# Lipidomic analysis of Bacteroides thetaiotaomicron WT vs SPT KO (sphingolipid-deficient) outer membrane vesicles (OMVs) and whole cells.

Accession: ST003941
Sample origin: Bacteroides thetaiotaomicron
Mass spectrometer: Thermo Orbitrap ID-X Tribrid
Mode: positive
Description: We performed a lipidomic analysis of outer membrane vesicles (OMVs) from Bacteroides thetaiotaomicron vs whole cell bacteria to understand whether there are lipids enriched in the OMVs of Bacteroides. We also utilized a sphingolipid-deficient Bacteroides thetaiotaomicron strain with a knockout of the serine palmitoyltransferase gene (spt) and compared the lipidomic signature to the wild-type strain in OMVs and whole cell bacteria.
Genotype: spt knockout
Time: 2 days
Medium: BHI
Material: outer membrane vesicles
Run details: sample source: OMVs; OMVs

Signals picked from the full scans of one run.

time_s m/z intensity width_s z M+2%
282 964.715 5.7e4 6 1 -
283 322.308 3.4e5 4 1 -
283 345.240 8.7e4 8 1 -
283 491.374 6.8e4 5 - -
283 692.495 5.4e4 4 1 -
284 648.468 8.3e4 6 1 -
284 604.442 7.9e4 4 1 -
284 472.363 3.2e5 6 1 -
284 516.390 1.6e5 4 1 -
284 275.258 1.4e5 2 1 -
284 560.416 1.0e5 4 1 -
284 297.240 6.1e4 2 - -
284 407.337 3.6e5 3 1 -
284 319.284 3.5e5 3 1 -
284 589.327 3.1e5 3 1 8
284 548.301 2.9e5 3 1 6
284 385.179 2.1e5 3 1 -
284 447.149 1.8e5 3 1 -
284 411.311 1.8e5 4 1 -
284 363.197 1.4e5 3 1 -
284 443.214 1.2e5 3 1 -
284 411.188 1.2e5 2 1 -
284 336.311 9.9e4 3 1 -
284 515.136 9.8e4 3 1 -
284 529.152 9.6e4 3 - -
284 461.165 9.4e4 3 1 -
284 451.363 8.8e4 3 - -
284 591.123 7.5e4 3 1 -
284 397.201 7.1e4 3 1 -
284 429.198 6.9e4 3 - -
284 619.095 6.1e4 3 1 -
284 577.107 5.7e4 3 - -
284 471.209 5.5e4 3 - -
284 479.175 5.4e4 3 - -
285 329.245 1.7e5 2 1 -
285 358.241 7.8e4 3 - -
285 289.253 7.0e4 3 - -
285 473.324 6.1e4 2 - -
285 544.384 5.2e4 3 - -
285 500.358 1.2e5 3 1 -
286 327.253 7.9e4 3 1 -
286 456.332 2.9e5 3 1 -
286 305.247 1.2e5 2 1 -
286 308.256 7.5e4 2 - -
286 327.229 5.9e4 2 - -
286 286.274 7.3e4 3 - -
286 409.256 7.0e4 3 - -
287 399.358 3.9e5 2 1 -
287 421.340 2.1e5 2 1 -
287 296.295 9.5e4 3 - -
287 404.301 7.7e4 3 1 -
287 242.248 6.6e4 3 - -
287 412.306 2.8e5 3 1 -
288 299.258 1.2e5 4 1 -
288 548.380 7.5e4 3 1 -
288 391.306 1.5e5 3 1 -
288 369.261 1.1e5 2 1 -
288 209.102 8.6e4 2 - -
288 364.306 6.0e4 2 - -
288 310.274 5.3e4 2 - -
288 368.280 5.1e4 2 - -
289 253.128 3.0e5 3 1 -
289 367.246 2.2e5 3 1 -
289 435.332 2.1e5 3 1 -
289 457.314 9.8e4 3 1 -
289 413.288 9.0e4 2 1 -
289 332.256 8.2e4 3 - -
289 533.280 7.9e4 3 1 -
289 455.327 7.4e4 3 2 -
289 433.314 7.3e4 3 2 -
289 287.237 5.3e4 3 - -
290 312.362 2.7e5 2 1 -
290 760.542 2.2e5 2 1 -
290 804.568 7.4e4 3 1 -
290 297.154 5.9e4 2 - -
290 335.295 1.2e5 3 1 -
290 351.251 1.2e5 3 1 -
291 443.313 1.0e5 3 1 -
292 392.314 2.2e5 3 1 -
292 454.278 1.6e5 4 1 -
292 303.229 1.1e5 2 - -
292 430.389 9.3e4 4 1 -
292 407.171 1.8e5 10 1 -
292 367.179 6.5e4 11 - -
293 299.258 6.8e4 4 - -
293 300.290 6.3e4 3 - -
293 402.216 6.3e4 11 - -
294 451.225 2.3e5 3 1 -
294 285.221 1.6e5 2 1 -
294 727.451 6.4e4 3 2 -
294 312.326 2.6e5 3 1 -
294 494.369 1.8e5 2 1 -
294 302.245 3.8e5 3 1 -
294 280.264 3.7e5 3 1 -
294 263.237 8.1e4 3 1 -
295 520.395 1.0e5 6 2 -
295 705.438 9.3e4 3 2 -
295 314.342 3.4e5 3 1 -
295 683.424 1.6e5 3 2 -
295 470.351 5.8e4 3 2 -
296 661.411 2.2e5 3 2 -
296 878.642 7.6e4 3 1 -
296 448.338 6.1e4 3 - -
296 639.398 3.1e5 3 2 -
296 834.615 1.4e5 3 1 13
296 242.211 9.7e4 4 - -
296 408.288 8.3e4 4 1 -
296 426.324 5.1e4 3 - -
296 617.385 3.3e5 3 2 -
297 746.563 3.3e5 3 1 11
297 790.589 1.8e5 3 1 12
297 1172.710 1.0e5 2 1 28
297 573.359 4.1e5 3 2 -
297 1128.683 1.4e5 3 1 22
297 403.306 8.4e4 3 1 -
297 377.322 6.2e4 2 - -
297 556.406 5.3e4 6 - -
298 1084.657 1.9e5 3 1 28
298 369.384 1.1e5 2 1 -
298 327.337 7.4e4 3 - -
298 384.347 5.4e4 6 - -
298 529.333 3.1e5 2 2 -
298 1040.631 2.8e5 2 1 21
298 374.303 1.4e5 4 - -
298 319.300 9.3e4 4 - -
298 327.301 8.0e4 2 1 -
298 400.379 7.4e4 2 - -
299 996.605 2.9e5 3 1 29
299 507.319 1.7e5 2 2 -
299 465.379 6.9e4 3 - -
299 421.353 4.1e5 3 1 -
299 952.579 3.6e5 3 1 23
299 239.149 2.1e5 3 1 -
299 485.306 8.9e4 3 2 -
299 380.277 5.6e4 3 - -
300 443.334 6.2e4 3 - -
300 864.526 3.4e5 3 1 18
300 433.331 5.1e4 3 - -
300 430.389 1.8e5 3 1 -
301 820.500 3.2e5 3 1 17
301 776.474 2.6e5 3 1 14
301 532.338 6.4e4 2 - -
301 732.447 1.9e5 3 1 -
301 403.231 1.7e5 11 - -
302 688.421 1.2e5 3 1 -
302 374.363 6.0e4 2 - -
302 531.274 1.0e5 4 1 -
302 355.070 8.4e4 3 1 -
302 644.395 7.8e4 3 1 -
302 289.274 6.1e4 3 - -
303 333.300 1.1e5 3 1 -
303 371.101 1.0e5 3 1 -
303 341.316 1.0e5 2 1 -
303 450.873 9.2e4 35 - -
304 737.388 6.6e4 2 1 -
305 562.395 5.4e4 3 - -
305 354.337 8.8e4 3 - -
306 253.128 2.2e5 3 1 -
306 397.293 1.8e5 2 1 -
306 383.277 1.6e5 2 1 -
306 549.416 1.5e5 6 2 -
306 378.322 1.0e5 2 1 -
306 471.329 9.4e4 3 1 -
306 405.321 7.8e4 2 - -
306 427.303 5.2e4 3 - -
307 730.532 3.0e5 3 1 11
307 449.347 1.6e5 3 1 -
307 774.558 9.7e4 3 1 -
307 333.279 5.5e4 3 - -
308 430.389 1.0e5 3 1 -
308 452.870 2.0e5 36 - -
308 454.867 1.7e5 35 - -
308 441.298 1.2e5 35 - -
308 421.187 9.5e4 11 - -
308 385.379 7.1e4 3 - -
308 270.279 6.3e4 2 - -
309 588.341 6.6e4 2 - -
309 484.856 6.4e4 28 - -
309 583.385 2.5e5 2 1 -
309 600.325 1.8e5 3 1 -
309 531.274 1.6e5 3 1 -
309 608.324 6.6e4 2 - -
309 594.308 1.7e5 2 1 -
309 295.261 9.9e4 3 - -
309 553.256 7.1e4 2 1 -
309 616.290 7.0e4 3 1 -
311 508.384 1.2e5 2 1 -
312 329.194 3.8e5 7 1 6
312 456.864 6.5e4 35 - -
313 403.321 5.2e4 2 - -
314 344.316 1.3e5 3 - -
314 346.908 1.3e5 64 - -
314 804.605 1.0e5 3 - -
314 316.953 8.6e4 7 - -
314 256.906 7.9e4 53 - -
314 504.838 6.1e4 13 - -
314 645.819 3.9e5 2 2 -
314 400.879 2.8e5 53 - -
314 332.892 2.5e5 45 - -
314 727.275 2.0e5 2 - -
314 710.394 1.7e5 2 - -
314 687.795 1.6e5 2 - -
314 648.297 1.6e5 2 - -
314 803.261 1.6e5 2 - -
314 270.921 1.3e5 52 - -
314 420.912 1.3e5 3 - -
314 270.279 1.0e5 3 - -
314 428.911 9.0e4 3 - -
314 550.870 7.6e4 3 - -
314 471.842 7.6e4 3 - -
314 446.911 7.6e4 5 - -
314 432.895 7.4e4 3 - -
314 718.326 7.4e4 3 - -
314 274.975 6.9e4 3 - -
314 1089.168 6.8e4 3 - -
314 722.506 6.4e4 3 - -
314 360.923 6.4e4 4 - -
314 678.263 6.4e4 3 - -
315 735.274 3.7e5 2 1 -
315 1293.107 3.6e5 2 2 -
315 313.274 3.3e5 3 - -
315 716.552 3.2e5 2 1 -
315 690.273 2.6e5 2 - -
315 1273.605 2.5e5 2 1 -
315 338.909 2.4e5 53 - -
315 760.578 2.2e5 2 1 -
315 682.363 2.1e5 2 - -
315 644.264 1.7e5 3 - -
315 1293.642 1.5e5 2 - -
315 667.275 1.4e5 2 2 -
315 364.908 1.2e5 11 - -
315 649.154 9.5e4 2 - -
315 758.379 9.5e4 2 - -
315 392.881 8.7e4 7 - -
315 744.265 8.6e4 2 - -
315 248.966 7.5e4 7 - -
315 460.868 7.5e4 3 - -
315 468.389 7.2e4 5 - -
315 864.494 6.7e4 3 - -
315 518.854 6.7e4 37 - -
315 579.440 6.6e4 2 - -
315 336.326 3.6e5 3 1 -
315 789.245 1.8e5 2 - -
315 581.227 1.7e5 2 - -
315 991.638 1.7e5 2 - -
315 314.277 1.4e5 2 - -
315 990.635 1.3e5 2 - -
315 288.922 1.3e5 52 - -
315 474.884 1.2e5 30 - -
315 234.950 1.1e5 51 - -
315 456.884 9.2e4 3 - -
315 552.843 5.5e4 11 - -
315 331.284 1.5e5 3 - -
315 318.876 1.0e5 53 - -
315 319.300 9.2e4 3 - -
316 417.337 9.0e4 3 1 -
316 1093.627 6.5e4 2 - -
316 457.329 2.4e5 2 1 -
317 940.560 3.3e5 3 1 20
317 918.577 2.1e5 3 1 20
317 435.368 1.7e5 3 1 -
317 265.253 7.3e4 4 - -
318 391.342 3.5e5 3 1 -
318 239.149 7.2e4 3 - -
318 428.852 5.1e4 22 - -
318 352.925 1.0e5 68 - -
318 378.335 9.4e4 2 1 -
318 338.342 7.9e4 3 1 -
318 531.274 5.7e4 4 - -
319 578.437 2.1e5 6 2 -
319 614.448 7.5e4 7 2 -
320 379.282 6.3e4 3 - -
323 425.215 7.0e4 22 - -
323 427.390 2.0e5 3 1 -
323 449.372 1.1e5 3 1 -
323 417.337 6.2e4 3 1 -
323 496.898 5.4e4 22 - -
323 284.937 5.1e4 22 - -
324 340.394 1.8e5 2 1 -
324 484.856 6.0e4 21 - -
324 367.282 1.6e5 4 1 -
326 381.261 8.9e4 4 1 -
326 385.235 3.3e5 4 1 -
326 363.253 1.7e5 4 1 -
326 379.282 1.1e5 3 1 -
329 539.256 7.5e4 2 1 -
330 386.864 1.0e5 53 - -
330 419.208 6.9e4 12 - -
330 607.458 1.9e5 7 2 -
330 345.300 5.9e4 4 - -
331 327.289 8.6e4 3 1 -
332 665.487 1.9e5 3 1 -
333 211.169 1.7e5 2 1 -
333 266.173 4.1e5 3 1 -
333 406.293 4.0e5 2 1 -
333 444.380 3.7e5 3 1 -
333 243.195 3.1e5 2 1 -
333 771.646 2.3e5 2 1 14
333 226.180 1.3e5 4 1 -
333 221.175 8.3e4 2 1 -
333 334.308 7.2e4 2 1 -
333 222.183 5.3e4 3 - -
334 256.227 5.6e4 3 - -
334 249.185 5.1e4 4 - -
334 440.894 5.1e4 22 - -
335 406.896 1.3e5 69 - -
335 442.868 7.0e4 22 - -
336 547.403 5.4e4 4 1 -
336 904.693 5.3e4 6 1 -
336 355.332 9.4e4 3 1 -
337 602.357 1.3e5 2 1 -
337 597.401 1.6e5 3 1 -
337 679.102 5.2e4 6 - -
338 611.114 9.3e4 5 1 -
338 597.099 6.7e4 4 - -
338 425.153 2.6e5 3 1 -
338 301.211 1.8e5 2 - -
338 561.460 1.3e5 3 1 -
338 549.144 1.0e5 4 1 -
338 543.127 9.0e4 4 1 -
338 745.363 7.7e4 3 1 -
338 529.111 7.0e4 4 1 -
338 821.349 6.6e4 2 1 -
338 491.265 6.3e4 4 1 -
338 457.179 5.6e4 3 - -
338 575.143 5.4e4 4 - -
338 377.198 3.5e5 3 1 -
338 327.221 3.1e5 3 1 -
338 355.216 2.6e5 3 1 -
338 551.435 2.6e5 2 1 -
338 439.168 2.4e5 3 1 -
338 431.169 2.4e5 4 1 -
338 573.417 2.1e5 2 1 -
338 507.156 2.1e5 4 1 -
338 445.185 2.1e5 3 1 -
338 313.205 2.0e5 3 1 -
338 641.404 1.9e5 2 1 -
338 635.387 1.7e5 2 1 -
338 493.140 1.6e5 4 1 -
338 703.375 1.6e5 2 1 -
338 354.232 1.3e5 3 1 -
338 717.391 1.3e5 2 1 -
338 649.403 1.1e5 2 1 -
338 341.200 1.1e5 2 1 -
338 499.157 1.1e5 4 1 -
338 521.171 1.0e5 3 1 -
338 535.128 9.7e4 4 1 -
338 709.392 8.8e4 2 1 -
338 913.610 8.7e4 2 1 -
338 655.420 8.5e4 2 1 -
338 513.172 8.4e4 4 1 -
338 539.478 7.6e4 2 1 -
338 851.639 7.4e4 2 - -
338 739.346 6.8e4 2 1 -
338 453.184 5.8e4 3 - -
338 807.334 5.8e4 2 1 -
338 785.378 5.2e4 2 - -
338 642.515 5.1e4 3 1 -
339 971.570 3.5e5 2 1 -
339 555.332 2.4e5 2 1 -
339 993.551 1.1e5 2 - -
339 513.253 7.3e4 2 - -
339 769.485 6.6e4 2 1 -
339 791.467 6.3e4 2 1 -
339 598.489 6.1e4 3 1 -
339 587.249 5.8e4 3 - -
339 467.141 5.2e4 4 - -
339 591.404 3.8e5 3 1 6
339 363.172 2.1e5 3 1 -
339 506.339 1.6e5 2 1 -
339 1029.623 9.8e4 2 - -
339 1423.878 6.0e4 2 - -
339 251.047 5.8e4 2 - -
340 581.232 1.4e5 3 1 -
340 573.265 1.2e5 3 1 -
340 577.297 9.3e4 2 1 -
340 595.247 7.5e4 3 1 -
340 554.463 6.0e4 3 1 -
340 617.131 5.4e4 4 - -
340 328.321 9.8e4 3 1 -
340 404.301 5.7e4 3 - -
340 649.219 5.5e4 3 1 -
340 542.478 2.9e5 3 1 -
340 409.256 1.3e5 2 1 -
340 350.303 5.7e4 2 - -
340 510.437 5.5e4 3 - -
340 663.235 5.2e4 3 - -
341 369.348 1.5e5 2 1 -
341 667.502 9.6e4 3 1 -
341 637.482 5.4e4 8 - -
341 784.578 5.1e4 3 1 -
342 294.168 7.1e4 3 - -
342 740.552 6.4e4 3 1 -
342 256.227 6.3e4 2 - -
342 266.173 3.9e5 3 1 -
342 244.191 3.7e5 2 1 -
342 424.283 2.8e5 3 1 6
342 242.211 2.8e5 2 1 -
342 444.380 2.6e5 3 1 -
342 771.646 2.4e5 2 1 12
